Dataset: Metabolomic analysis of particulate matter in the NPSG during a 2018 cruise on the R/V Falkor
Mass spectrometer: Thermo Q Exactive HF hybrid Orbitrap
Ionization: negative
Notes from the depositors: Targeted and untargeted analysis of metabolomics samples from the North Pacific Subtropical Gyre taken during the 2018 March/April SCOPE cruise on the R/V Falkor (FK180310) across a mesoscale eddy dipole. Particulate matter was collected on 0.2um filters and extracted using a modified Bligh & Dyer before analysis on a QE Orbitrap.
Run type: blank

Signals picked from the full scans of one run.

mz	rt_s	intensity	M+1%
213.073	713	1.1e5	-
208.949	713	9.5e4	-
131.034	714	3.1e5	-
60.957	714	2.5e5	-
312.398	714	1.0e5	-
311.897	717	1.2e5	-
95.024	718	1.9e5	-
60.974	718	1.4e5	-
92.024	718	4.8e5	-
163.062	718	3.6e5	-
66.009	718	3.4e5	-
107.024	718	3.0e5	-
61.027	718	2.7e5	-
65.997	718	2.1e5	-
124.051	718	2.1e5	-
177.077	718	1.6e5	-
99.019	718	1.4e5	-
61.010	718	1.4e5	-
125.035	718	1.3e5	-
144.056	718	1.2e5	-
134.071	718	1.2e5	-
116.927	718	9.1e4	-
201.077	718	8.8e4	-
137.940	719	1.8e5	-
93.008	719	1.1e5	-
145.051	721	6.3e5	-
136.051	721	4.1e5	-
121.051	721	3.9e5	-
189.078	721	1.6e5	-
99.044	721	1.4e5	-
111.019	721	1.4e5	-
173.082	721	1.2e5	-
185.082	722	9.3e4	-
60.870	724	5.2e5	-
158.007	724	9.6e4	-
96.056	724	9.1e4	-
60.957	725	2.6e5	-
129.091	726	9.0e4	-
311.898	727	1.7e5	-
157.000	727	1.4e5	-
60.967	728	2.3e5	-
61.017	728	2.3e5	-
311.399	729	1.2e5	-
156.942	729	1.0e5	-
135.944	730	4.0e5	-
94.963	730	1.2e5	-
263.912	730	9.0e4	-
300.924	731	1.3e5	-
213.073	731	1.2e5	-
121.043	732	6.5e5	-
206.952	732	3.3e5	-
310.898	732	1.9e5	-
177.040	732	1.6e5	-
127.039	732	1.1e5	-
114.935	733	2.4e5	-
256.922	733	1.2e5	-
93.008	733	1.2e5	-
256.947	733	1.2e5	-
103.998	735	2.9e5	-
214.081	735	1.0e5	-
129.091	736	1.2e5	-
158.008	737	1.1e5	-
73.028	738	2.9e5	-
60.975	738	1.7e5	-
77.053	738	1.6e5	-
61.036	738	1.6e5	-
90.009	738	9.9e4	-
117.018	738	7.7e5	-
60.870	738	5.9e5	-
82.029	738	3.5e5	-
171.067	738	3.2e5	-
255.233	741	2.1e5	-
100.984	741	2.0e5	-
60.974	741	1.5e5	-
227.336	741	1.2e5	-
198.956	741	9.2e4	-
312.897	742	9.8e4	-
94.913	743	1.1e5	-
150.066	744	3.1e5	-
255.923	744	1.1e5	-
208.949	744	1.0e5	-
61.027	745	2.8e5	-
105.045	746	4.7e5	-
81.045	746	4.0e5	-
124.051	746	2.8e5	-
177.077	746	2.4e5	-
162.066	746	2.3e5	-
99.019	746	1.4e5	-
78.918	746	1.3e5	-
133.040	746	1.3e5	-
137.035	746	1.0e5	-
96.056	746	9.7e4	-
171.015	747	2.4e5	-
145.051	748	7.9e5	-
68.013	748	5.6e5	-
148.051	748	5.4e5	-
92.024	748	4.8e5	-
136.051	748	4.6e5	-
82.029	748	4.3e5	-
122.035	748	3.8e5	-
131.035	748	3.7e5	-
130.040	748	3.6e5	-
157.051	748	3.2e5	-
134.035	748	3.2e5	-
66.009	748	2.9e5	-
159.067	748	2.8e5	-
175.062	748	2.3e5	-
108.019	748	2.2e5	-
138.066	748	2.0e5	-
93.008	748	1.6e5	-
198.078	748	1.3e5	-
146.071	748	1.3e5	-
100.039	748	1.1e5	-
203.093	748	9.9e4	-
118.040	748	3.6e5	-
189.078	748	2.3e5	-
103.998	749	2.9e5	-
116.933	749	1.3e5	-
213.073	749	1.2e5	-
60.870	751	4.8e5	-
148.032	752	9.3e4	-
114.019	754	1.1e5	-
61.027	755	2.8e5	-
181.071	755	2.1e5	-
143.070	755	1.2e5	-
60.979	755	1.1e5	-
149.962	755	9.5e4	-
61.036	756	1.9e5	-
94.963	757	1.1e5	-
312.398	758	9.7e4	-
310.897	759	1.1e5	-
84.008	759	1.0e5	-
131.035	760	6.6e5	-
120.056	760	5.5e5	-
118.040	760	4.7e5	-
130.040	760	4.6e5	-
157.051	760	3.6e5	-
133.051	760	3.1e5	-
107.043	760	2.9e5	-
144.056	760	2.6e5	-
147.067	760	2.0e5	-
121.040	760	2.0e5	-
146.071	760	1.8e5	-
162.067	760	1.7e5	-
172.062	760	1.6e5	-
133.040	760	1.6e5	-
185.082	760	1.5e5	-
202.073	760	1.3e5	-
121.051	761	4.0e5	-
92.024	761	3.6e5	-
175.062	761	2.7e5	-
157.997	761	1.2e5	-
193.973	762	1.4e5	-
214.080	762	1.2e5	-
96.911	762	1.0e5	-
149.994	763	1.0e5	-
61.002	764	4.2e5	-
61.004	764	1.5e5	-
111.019	764	9.9e4	-
60.870	765	4.9e5	-
311.398	765	1.1e5	-
127.039	765	1.0e5	-
263.912	765	9.6e4	-
60.967	767	2.0e5	-
173.008	767	1.4e5	-
61.027	768	2.8e5	-
283.264	768	1.7e5	-
198.078	768	1.6e5	-
187.062	768	1.6e5	-
190.073	768	1.0e5	-
215.074	768	1.4e5	-
103.998	769	3.1e5	-
256.947	769	1.3e5	-
63.999	769	1.1e5	-
203.092	769	9.8e4	-
95.979	769	9.4e4	-
68.013	770	6.7e5	-
60.870	770	5.9e5	-
92.024	770	5.4e5	-
136.051	770	5.0e5	-
65.013	770	4.8e5	-
148.051	770	4.5e5	-
82.029	770	4.5e5	-
163.062	770	4.1e5	-
123.055	770	4.0e5	-
122.035	770	3.4e5	-
171.067	770	3.0e5	-
125.035	770	2.9e5	-
95.024	770	2.9e5	-
107.024	770	2.9e5	-
110.035	770	2.5e5	-
111.055	770	2.4e5	-
177.077	770	1.9e5	-
97.040	770	1.9e5	-
75.008	770	1.9e5	-
99.019	770	1.9e5	-
74.024	770	1.5e5	-
101.023	770	1.3e5	-
149.046	770	1.3e5	-
114.019	770	1.1e5	-
137.035	770	1.1e5	-
82.040	771	3.1e5	-
124.051	771	2.6e5	-
61.005	771	1.5e5	-
133.984	772	7.4e5	-
60.974	772	1.4e5	-
116.933	772	1.3e5	-
277.130	772	1.3e5	-
220.944	772	9.6e4	-
165.019	773	3.3e5	-
172.976	773	1.9e5	-
61.011	773	1.4e5	-
213.073	773	1.2e5	-
135.970	773	1.1e5	-
60.974	775	1.2e5	-
173.008	775	1.0e5	-
157.051	777	1.9e5	-
124.051	777	1.4e5	-
131.035	778	2.2e5	-
227.335	779	1.8e5	-
127.039	779	9.6e4	-
60.978	780	1.4e5	-
78.918	781	1.3e5	-
84.008	781	1.3e5	-
60.870	782	5.6e5	-
208.949	782	9.6e4	-
207.953	783	1.0e5	-
103.003	784	4.3e5	-
61.043	784	1.0e5	-
199.170	786	1.7e5	-
117.018	786	1.3e5	-
61.004	787	1.4e5	-
157.997	787	1.1e5	-
149.994	788	1.2e5	-
61.011	788	1.0e5	-
120.056	788	7.1e5	-
148.051	788	6.4e5	-
131.035	788	6.3e5	-
121.051	788	5.8e5	-
130.040	788	5.6e5	-
92.024	788	5.6e5	-
157.051	788	5.6e5	-
136.051	788	5.6e5	-
118.040	788	5.4e5	-
105.045	788	5.4e5	-
133.051	788	5.0e5	-
122.035	788	4.7e5	-
134.035	788	4.7e5	-
171.067	788	4.6e5	-
65.013	788	4.5e5	-
163.062	788	4.5e5	-
123.055	788	4.1e5	-
107.024	788	3.2e5	-
162.067	788	2.9e5	-
177.077	788	2.8e5	-
93.008	788	2.8e5	-
160.051	788	2.5e5	-
146.071	788	2.3e5	-
198.078	788	2.2e5	-
189.077	788	2.1e5	-
191.056	788	1.5e5	-
111.019	788	1.4e5	-
185.082	788	1.2e5	-
156.942	788	1.2e5	-
181.071	788	9.1e4	-
61.036	789	1.5e5	-
249.970	789	1.1e5	-
146.024	789	9.3e4	-
133.013	790	1.8e5	-
61.017	791	2.0e5	-
339.905	792	2.3e5	-
312.897	792	1.1e5	-
158.007	793	1.0e5	-
312.398	793	9.4e4	-
145.051	794	6.8e5	-
68.013	794	4.4e5	-
82.029	794	4.3e5	-
65.013	794	3.6e5	-
163.062	794	3.6e5	-
108.019	794	2.1e5	-
124.051	794	2.0e5	-
138.066	794	1.9e5	-
147.067	794	1.5e5	-
74.024	794	1.3e5	-
348.870	795	1.1e5	-
129.091	795	9.9e4	-
60.870	797	5.6e5	-
61.009	798	1.5e5	-
125.035	799	1.6e5	-
124.051	799	1.4e5	-
149.046	799	1.4e5	-
135.970	800	1.1e5	-
150.959	801	1.9e5	-
346.872	801	1.8e5	-
311.897	802	1.3e5	-
114.935	803	2.3e5	-
61.027	804	1.8e5	-
310.898	804	1.6e5	-
214.081	804	1.6e5	-
60.967	804	1.6e5	-
149.994	804	1.3e5	-
60.975	805	1.7e5	-
149.962	805	1.4e5	-
95.979	805	1.2e5	-
161.082	807	1.3e5	-
84.008	807	1.2e5	-
65.013	808	5.6e5	-
68.013	808	5.1e5	-
136.051	808	4.3e5	-
107.024	808	3.4e5	-
65.997	808	3.3e5	-
175.062	808	3.2e5	-
66.009	808	2.9e5	-
121.040	808	2.9e5	-
95.024	808	2.7e5	-
97.040	808	1.1e5	-
134.960	808	8.9e4	-
103.998	809	4.0e5	-
213.073	809	1.2e5	-
156.942	810	1.2e5	-
129.018	811	1.4e5	-
277.130	811	1.1e5	-
61.036	812	2.3e5	-
208.949	812	1.0e5	-
60.974	813	1.7e5	-
105.959	813	9.8e4	-
311.897	813	9.6e4	-
61.009	814	1.5e5	-
310.898	814	1.2e5	-
82.040	815	2.4e5	-
78.918	815	1.4e5	-
91.029	816	7.7e5	-
136.051	816	5.9e5	-
121.051	816	4.9e5	-
92.024	816	4.5e5	-
150.066	816	3.2e5	-
86.024	816	2.6e5	-
138.066	816	2.4e5	-
177.077	816	1.7e5	-
96.911	816	1.1e5	-
139.050	816	1.1e5	-
311.399	816	9.8e4	-
113.034	816	9.0e4	-
131.035	817	6.1e5	-
171.067	817	5.4e5	-
163.062	817	5.2e5	-
120.056	817	5.2e5	-
134.035	817	5.2e5	-
159.067	817	5.0e5	-
118.040	817	4.9e5	-
130.040	817	4.8e5	-
122.035	817	4.3e5	-
105.045	817	4.2e5	-
157.051	817	4.2e5	-
133.051	817	3.9e5	-
175.062	817	3.6e5	-
123.055	817	3.5e5	-
162.067	817	3.0e5	-
90.009	817	2.8e5	-
93.008	817	2.8e5	-
146.071	817	2.8e5	-
147.067	817	2.6e5	-
172.062	817	2.2e5	-
149.046	817	2.2e5	-
187.062	817	2.0e5	-
161.046	817	1.8e5	-
198.078	817	1.7e5	-
133.040	817	1.6e5	-
201.077	817	1.6e5	-
202.073	817	1.5e5	-
190.073	817	1.4e5	-
105.935	818	9.6e4	-
129.091	818	9.4e4	-
158.007	819	9.3e4	-
94.963	820	1.1e5	-
61.002	821	7.3e5	-
171.067	821	5.8e5	-
134.035	821	5.2e5	-
148.051	821	5.1e5	-
136.051	821	4.9e5	-
122.035	821	4.8e5	-
82.029	821	4.8e5	-
133.051	821	4.3e5	-
65.013	821	4.0e5	-
159.067	821	3.9e5	-
110.035	821	2.7e5	-
186.078	821	2.7e5	-
137.035	821	2.5e5	-
108.019	821	2.2e5	-
75.008	821	1.8e5	-
199.170	821	1.7e5	-
99.019	821	1.6e5	-
216.089	821	1.4e5	-
114.019	821	1.3e5	-
560.876	821	9.2e4	-
120.056	822	5.6e5	-
92.024	822	4.7e5	-
163.062	822	3.9e5	-
66.009	822	2.5e5	-
111.055	822	2.1e5	-
